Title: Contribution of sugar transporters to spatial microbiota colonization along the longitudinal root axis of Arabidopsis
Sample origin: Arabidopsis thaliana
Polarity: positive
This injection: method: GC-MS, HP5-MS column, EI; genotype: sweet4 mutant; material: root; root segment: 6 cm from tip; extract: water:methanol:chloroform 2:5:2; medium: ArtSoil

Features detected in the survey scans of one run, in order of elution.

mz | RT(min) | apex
346.2 | 17.12 | 1.1e4
114.1 | 17.12 | 1.0e4
182.1 | 17.12 | 8.2e3
141.0 | 17.12 | 8.0e3
232.1 | 17.12 | 7.8e3
347.2 | 17.12 | 7.5e3
172.0 | 17.12 | 7.5e3
195.0 | 17.12 | 7.4e3
126.0 | 17.12 | 7.3e3
140.0 | 17.12 | 7.3e3
101.0 | 17.12 | 7.2e3
102.0 | 17.12 | 6.9e3
84.0 | 17.12 | 6.9e3
258.1 | 17.12 | 6.8e3
93.0 | 17.12 | 6.1e3
80.0 | 17.12 | 5.8e3
113.0 | 17.12 | 5.8e3
197.1 | 17.12 | 5.5e3
167.0 | 17.12 | 5.4e3
153.0 | 17.12 | 4.9e3
252.0 | 17.12 | 4.7e3
256.1 | 17.12 | 4.5e3
226.1 | 17.12 | 4.0e3
168.0 | 17.12 | 3.8e3
121.0 | 17.12 | 3.5e3
311.1 | 17.12 | 3.3e3
220.1 | 17.12 | 3.2e3
86.0 | 17.12 | 3.2e3
173.1 | 17.12 | 3.1e3
163.0 | 17.12 | 2.9e3
223.0 | 17.12 | 2.8e3
161.0 | 17.12 | 2.8e3
186.0 | 17.12 | 2.7e3
206.1 | 17.12 | 2.7e3
224.0 | 17.12 | 2.5e3
246.1 | 17.12 | 2.5e3
531.3 | 17.12 | 8.6e3
179.1 | 17.12 | 4.6e3
365.2 | 17.19 | 6.3e3
89.0 | 17.19 | 4.6e3
262.1 | 17.19 | 4.1e3
201.0 | 17.19 | 3.0e3
172.1 | 17.19 | 1.6e4
189.0 | 17.19 | 9.7e3
364.2 | 17.19 | 7.3e3
235.1 | 17.19 | 6.8e3
277.1 | 17.19 | 5.3e3
231.1 | 17.19 | 4.1e3
245.1 | 17.19 | 3.9e3
202.1 | 17.19 | 3.4e3
174.0 | 17.19 | 3.1e3
366.1 | 17.19 | 2.7e3
344.1 | 17.19 | 2.4e3
217.1 | 17.20 | 2.0e4
394.2 | 17.20 | 1.4e4
305.1 | 17.20 | 8.4e3
393.2 | 17.20 | 7.7e3
173.1 | 17.20 | 6.8e3
230.1 | 17.20 | 6.1e3
306.1 | 17.20 | 4.1e3
216.1 | 17.20 | 2.5e3
263.1 | 17.20 | 2.4e3
177.0 | 17.20 | 2.7e3
331.1 | 17.21 | 3.3e3
233.1 | 17.21 | 2.9e3
81.0 | 17.21 | 4.9e3
104.0 | 17.23 | 6.5e3
82.0 | 17.23 | 2.6e3
70.1 | 17.23 | 1.9e4
112.1 | 17.23 | 1.7e4
83.1 | 17.23 | 8.2e3
84.1 | 17.23 | 7.2e3
178.0 | 17.23 | 6.2e3
179.0 | 17.23 | 6.1e3
121.0 | 17.23 | 4.5e3
253.1 | 17.26 | 1.1e4
325.0 | 17.29 | 1.5e4
191.0 | 17.29 | 9.3e3
505.1 | 17.29 | 5.9e3
249.0 | 17.29 | 3.9e3
400.0 | 17.29 | 3.8e3
189.0 | 17.29 | 2.7e3
192.0 | 17.29 | 2.6e3
537.0 | 17.29 | 2.4e3
327.0 | 17.29 | 1.8e4
503.2 | 17.29 | 1.6e4
369.1 | 17.29 | 1.4e4
265.0 | 17.29 | 1.3e4
205.0 | 17.29 | 1.2e4
489.1 | 17.29 | 9.2e3
279.1 | 17.29 | 8.8e3
399.0 | 17.29 | 8.6e3
339.0 | 17.29 | 8.6e3
145.1 | 17.29 | 7.9e3
475.0 | 17.29 | 7.7e3
461.0 | 17.29 | 6.9e3
535.0 | 17.29 | 6.0e3
459.0 | 17.29 | 6.0e3
359.1 | 17.29 | 5.8e3
193.0 | 17.29 | 5.0e3
413.0 | 17.29 | 4.7e3
206.0 | 17.29 | 4.2e3
251.0 | 17.29 | 4.1e3
87.0 | 17.29 | 3.8e3
460.0 | 17.29 | 3.0e3
219.1 | 17.29 | 2.9e3
473.0 | 17.29 | 2.9e3
323.0 | 17.29 | 2.8e3
577.2 | 17.29 | 2.8e3
353.0 | 17.29 | 2.7e3
414.1 | 17.29 | 2.6e3
384.9 | 17.29 | 4.5e3
461.9 | 17.29 | 3.5e3
156.1 | 17.30 | 4.5e3
157.1 | 17.30 | 2.6e3
174.1 | 17.31 | 5.6e3
116.0 | 17.31 | 4.8e3
160.0 | 17.31 | 3.1e3
172.0 | 17.31 | 2.5e3
144.1 | 17.31 | 7.7e3
284.2 | 17.32 | 8.0e3
70.0 | 17.33 | 4.1e3
152.1 | 17.33 | 3.4e3
217.1 | 17.37 | 1.3e4
169.0 | 17.37 | 3.9e3
243.1 | 17.37 | 3.2e3
361.2 | 17.37 | 1.3e4
91.0 | 17.37 | 3.5e3
331.1 | 17.37 | 3.5e3
271.1 | 17.37 | 3.0e3
100.0 | 17.38 | 3.5e3
101.0 | 17.38 | 3.3e3
368.2 | 17.38 | 5.6e3
396.2 | 17.38 | 2.7e3
116.0 | 17.39 | 4.9e3
117.0 | 17.39 | 1.1e4
161.0 | 17.39 | 3.2e3
98.1 | 17.57 | 5.3e3
85.0 | 17.57 | 3.5e3
128.0 | 17.61 | 3.0e3
292.1 | 17.61 | 2.7e3
319.2 | 17.62 | 8.4e3
205.1 | 17.62 | 6.9e3
156.0 | 17.62 | 4.7e3
165.1 | 17.62 | 4.4e3
342.2 | 17.62 | 6.8e3
253.1 | 17.62 | 4.7e3
246.1 | 17.62 | 2.4e3
290.1 | 17.63 | 2.0e4
320.1 | 17.63 | 2.8e3
159.0 | 17.69 | 2.7e3
221.0 | 17.69 | 1.5e4
295.1 | 17.69 | 6.6e3
281.0 | 17.69 | 6.1e3
369.1 | 17.69 | 4.1e3
204.1 | 17.69 | 7.3e3
245.1 | 17.72 | 3.4e3
319.1 | 17.72 | 2.9e3
355.2 | 17.79 | 3.2e3
204.1 | 17.80 | 1.1e4
203.1 | 17.81 | 2.8e3
315.1 | 17.82 | 2.3e4
459.1 | 17.82 | 2.7e3
217.1 | 17.82 | 2.0e4
218.1 | 17.82 | 6.0e3
219.1 | 17.82 | 2.8e3
116.0 | 17.82 | 2.4e3
299.1 | 17.83 | 2.3e4
314.1 | 17.83 | 3.1e3
331.1 | 17.83 | 2.7e3
211.0 | 17.83 | 2.5e3
357.1 | 17.83 | 6.4e3
160.0 | 17.83 | 4.5e3
387.2 | 17.84 | 1.6e4
129.0 | 17.84 | 7.5e3
157.0 | 17.84 | 4.1e3
161.0 | 17.84 | 2.7e3
247.1 | 17.84 | 6.5e3
101.0 | 17.91 | 5.5e3
219.0 | 17.91 | 3.5e3
332.1 | 17.91 | 2.5e3
286.0 | 17.91 | 2.4e3
315.1 | 17.91 | 1.8e4
218.1 | 17.91 | 7.3e3
130.0 | 17.91 | 5.8e3
116.0 | 17.91 | 5.0e3
189.0 | 17.91 | 3.7e3
231.1 | 17.91 | 3.5e3
143.0 | 17.91 | 2.9e3
305.1 | 17.91 | 2.6e3
247.1 | 17.91 | 2.0e4
129.0 | 17.91 | 1.6e4
160.0 | 17.91 | 1.5e4
357.1 | 17.91 | 1.4e4
133.0 | 17.91 | 1.1e4
191.0 | 17.91 | 9.5e3
157.0 | 17.91 | 9.4e3
314.1 | 17.91 | 8.8e3
204.1 | 17.91 | 8.5e3
161.1 | 17.91 | 7.3e3
331.1 | 17.91 | 6.2e3
471.2 | 17.91 | 6.1e3
186.1 | 17.91 | 4.4e3
211.0 | 17.91 | 4.1e3
230.1 | 17.91 | 3.9e3
105.0 | 17.91 | 3.8e3
203.0 | 17.91 | 3.6e3
89.0 | 17.91 | 3.4e3
283.0 | 17.91 | 3.3e3
407.2 | 17.91 | 3.0e3
72.0 | 17.91 | 2.8e3
158.0 | 17.91 | 2.7e3
82.0 | 17.91 | 2.7e3
376.2 | 17.91 | 2.6e3
171.0 | 17.91 | 2.5e3
205.1 | 17.92 | 3.5e3
225.0 | 17.92 | 2.6e3
285.2 | 18.01 | 2.7e3
288.1 | 18.01 | 2.9e3
417.2 | 18.02 | 6.5e3
245.1 | 18.02 | 6.0e3
205.1 | 18.02 | 5.9e3
489.2 | 18.02 | 3.4e3
305.1 | 18.03 | 2.6e3
387.2 | 18.05 | 9.6e3
315.1 | 18.05 | 4.6e3
357.1 | 18.05 | 3.2e3
157.0 | 18.05 | 2.4e3
299.1 | 18.05 | 1.1e4
247.1 | 18.05 | 4.0e3
129.0 | 18.11 | 6.6e3
204.1 | 18.17 | 1.4e4
292.1 | 18.17 | 5.8e3
219.1 | 18.17 | 5.3e3
305.1 | 18.17 | 4.9e3
375.1 | 18.17 | 4.2e3
239.2 | 18.20 | 1.1e4
133.0 | 18.23 | 1.5e4
249.0 | 18.23 | 4.9e3
387.0 | 18.23 | 2.8e3
325.0 | 18.24 | 1.9e4
265.0 | 18.24 | 1.6e4
402.0 | 18.24 | 1.2e4
279.1 | 18.24 | 1.2e4
399.0 | 18.24 | 1.2e4
339.0 | 18.24 | 1.1e4
433.1 | 18.24 | 1.1e4
145.1 | 18.24 | 9.9e3
461.0 | 18.24 | 9.6e3
403.0 | 18.24 | 8.3e3
459.0 | 18.24 | 7.7e3
413.1 | 18.24 | 6.3e3
400.0 | 18.24 | 5.3e3
476.0 | 18.24 | 5.1e3
87.0 | 18.24 | 5.0e3
462.0 | 18.24 | 5.0e3
251.0 | 18.24 | 4.7e3
340.0 | 18.24 | 4.5e3
323.0 | 18.24 | 4.1e3
487.1 | 18.24 | 3.5e3
253.0 | 18.24 | 3.5e3
353.1 | 18.24 | 3.3e3
89.0 | 18.24 | 3.2e3
177.0 | 18.24 | 2.6e3
117.0 | 18.24 | 9.9e3
475.0 | 18.24 | 9.6e3
489.1 | 18.24 | 8.6e3
206.1 | 18.24 | 7.3e3
535.0 | 18.24 | 6.5e3
385.0 | 18.24 | 4.8e3
477.0 | 18.24 | 3.7e3
414.1 | 18.24 | 3.4e3
473.0 | 18.24 | 3.3e3
462.9 | 18.24 | 3.3e3
285.0 | 18.24 | 3.2e3
491.1 | 18.24 | 3.1e3
533.0 | 18.24 | 3.1e3
163.0 | 18.24 | 3.0e3
563.2 | 18.24 | 2.7e3
383.0 | 18.24 | 2.7e3
235.0 | 18.24 | 2.5e3
331.2 | 18.24 | 1.9e4
103.0 | 18.24 | 1.5e4
189.0 | 18.24 | 4.8e3
263.1 | 18.24 | 3.8e3
260.1 | 18.24 | 3.1e3
157.0 | 18.24 | 2.9e3
84.0 | 18.24 | 2.5e3
204.1 | 18.25 | 1.5e4
307.2 | 18.25 | 1.2e4
319.1 | 18.25 | 9.7e3
259.1 | 18.25 | 9.6e3
421.2 | 18.25 | 9.4e3
305.1 | 18.25 | 7.8e3
262.1 | 18.25 | 7.6e3
97.0 | 18.25 | 3.5e3
169.0 | 18.25 | 3.3e3
91.0 | 18.25 | 3.0e3
306.1 | 18.25 | 2.8e3
376.2 | 18.25 | 2.6e3
114.0 | 18.25 | 2.5e3
117.0 | 18.36 | 7.3e3
132.0 | 18.36 | 4.4e3
145.1 | 18.36 | 3.1e3
369.3 | 18.37 | 4.4e3
205.1 | 18.41 | 4.7e3
319.1 | 18.41 | 4.6e3
307.1 | 18.41 | 4.5e3
331.1 | 18.41 | 4.4e3
262.1 | 18.41 | 3.8e3
421.2 | 18.41 | 3.1e3
307.1 | 18.47 | 4.3e3
259.1 | 18.47 | 2.7e3
182.1 | 18.48 | 2.4e3
361.1 | 18.48 | 2.5e3
270.1 | 18.52 | 3.2e3
233.0 | 18.52 | 3.0e3
197.0 | 18.52 | 6.3e3
331.1 | 18.52 | 5.0e3
169.0 | 18.52 | 2.7e3
271.1 | 18.52 | 2.5e3
173.0 | 18.52 | 2.5e3
246.1 | 18.55 | 4.6e3
219.0 | 18.55 | 2.5e3
191.1 | 18.55 | 1.4e4
389.1 | 18.55 | 1.0e4
343.1 | 18.55 | 4.8e3
433.2 | 18.55 | 3.8e3
432.2 | 18.55 | 3.4e3
345.1 | 18.55 | 3.2e3
230.1 | 18.55 | 3.0e3
306.1 | 18.55 | 2.9e3
143.0 | 18.55 | 2.7e3
255.0 | 18.55 | 2.4e3
387.1 | 18.56 | 1.7e4
129.0 | 18.56 | 6.4e3
305.1 | 18.56 | 4.7e3
243.1 | 18.56 | 3.6e3
332.1 | 18.56 | 3.1e3
204.1 | 18.56 | 1.1e4
105.0 | 18.58 | 3.9e3
91.0 | 18.60 | 3.3e3
221.1 | 18.63 | 9.1e3
295.1 | 18.63 | 4.4e3
369.1 | 18.63 | 3.2e3
222.0 | 18.63 | 2.7e3
204.1 | 18.64 | 1.8e4
361.2 | 18.64 | 4.9e3
146.0 | 18.66 | 2.5e3
360.1 | 18.77 | 7.5e3
520.3 | 18.77 | 4.3e3
401.1 | 18.77 | 2.5e3
430.2 | 18.77 | 8.6e3
205.1 | 18.77 | 6.4e3
245.1 | 18.77 | 4.1e3
361.1 | 18.78 | 3.2e3
165.1 | 18.89 | 1.2e4
221.0 | 18.94 | 3.4e3
206.1 | 18.95 | 2.6e3
205.1 | 18.95 | 7.2e3
275.1 | 18.95 | 3.1e3
361.2 | 18.95 | 1.3e4
169.0 | 18.95 | 2.4e3
166.0 | 18.96 | 2.8e3
130.0 | 19.00 | 5.0e3
206.1 | 19.00 | 3.7e3
231.1 | 19.03 | 3.7e3
339.2 | 19.03 | 3.3e3
183.0 | 19.03 | 3.0e3
229.1 | 19.03 | 2.8e3
257.1 | 19.03 | 2.8e3
247.1 | 19.03 | 2.4e3
117.0 | 19.04 | 1.3e4
273.1 | 19.04 | 1.1e4
363.2 | 19.04 | 9.5e3
319.1 | 19.04 | 5.0e3
245.1 | 19.04 | 3.7e3
115.0 | 19.04 | 3.6e3
155.0 | 19.04 | 2.8e3
232.1 | 19.04 | 2.7e3
383.4 | 19.04 | 9.9e3
157.0 | 19.04 | 4.9e3
116.0 | 19.06 | 3.3e3
167.0 | 19.09 | 1.8e4
71.1 | 19.09 | 6.8e3
70.1 | 19.09 | 5.6e3
113.1 | 19.09 | 5.3e3
83.1 | 19.10 | 4.4e3
104.0 | 19.10 | 3.6e3
110.0 | 19.10 | 3.6e3
143.0 | 19.10 | 3.4e3
112.1 | 19.10 | 3.0e3
169.0 | 19.10 | 1.9e4
103.0 | 19.10 | 1.8e4
271.1 | 19.10 | 1.6e4
129.0 | 19.10 | 1.6e4
100.0 | 19.10 | 7.5e3
84.1 | 19.10 | 7.4e3
219.1 | 19.10 | 6.2e3
157.0 | 19.10 | 5.8e3
